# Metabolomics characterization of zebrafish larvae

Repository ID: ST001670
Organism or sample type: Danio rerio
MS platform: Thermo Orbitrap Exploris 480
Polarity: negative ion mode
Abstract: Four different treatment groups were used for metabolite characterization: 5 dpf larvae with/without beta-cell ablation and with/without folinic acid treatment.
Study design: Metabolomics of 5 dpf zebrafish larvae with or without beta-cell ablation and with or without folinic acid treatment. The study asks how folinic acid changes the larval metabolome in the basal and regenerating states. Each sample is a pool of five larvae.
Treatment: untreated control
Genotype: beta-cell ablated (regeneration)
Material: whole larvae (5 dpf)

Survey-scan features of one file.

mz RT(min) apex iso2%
370.133 2.23 1.7e5 -
100.934 2.23 1.7e5 -
388.156 2.23 1.6e5 -
365.270 2.23 1.6e5 -
383.280 2.23 1.4e5 -
153.982 2.23 1.2e5 -
132.900 2.23 1.2e5 -
309.207 2.23 1.1e5 -
353.161 2.23 8.8e4 -
417.159 2.23 8.6e4 -
250.005 2.23 8.1e4 -
174.982 2.23 7.9e4 -
366.156 2.23 7.7e4 -
171.066 2.23 6.9e4 -
326.270 2.23 6.9e4 -
185.022 2.23 6.8e4 -
248.060 2.23 6.3e4 -
137.986 2.23 5.5e4 -
555.272 2.24 5.7e5 -
545.279 2.24 4.8e5 -
431.265 2.24 3.3e5 -
351.221 2.24 2.9e5 -
264.091 2.24 2.3e5 -
227.129 2.24 2.1e5 -
215.165 2.24 1.8e5 -
241.021 2.24 1.5e5 -
403.065 2.24 1.3e5 -
209.097 2.24 1.3e5 -
389.068 2.24 1.3e5 -
309.041 2.24 1.1e5 -
485.069 2.24 1.1e5 -
160.935 2.24 9.7e4 -
339.290 2.24 9.0e4 -
285.126 2.24 8.5e4 -
161.022 2.24 6.0e4 -
267.091 2.25 6.2e5 -
225.150 2.25 3.4e5 -
281.176 2.25 2.2e5 -
399.006 2.25 1.5e5 -
299.186 2.25 1.4e5 -
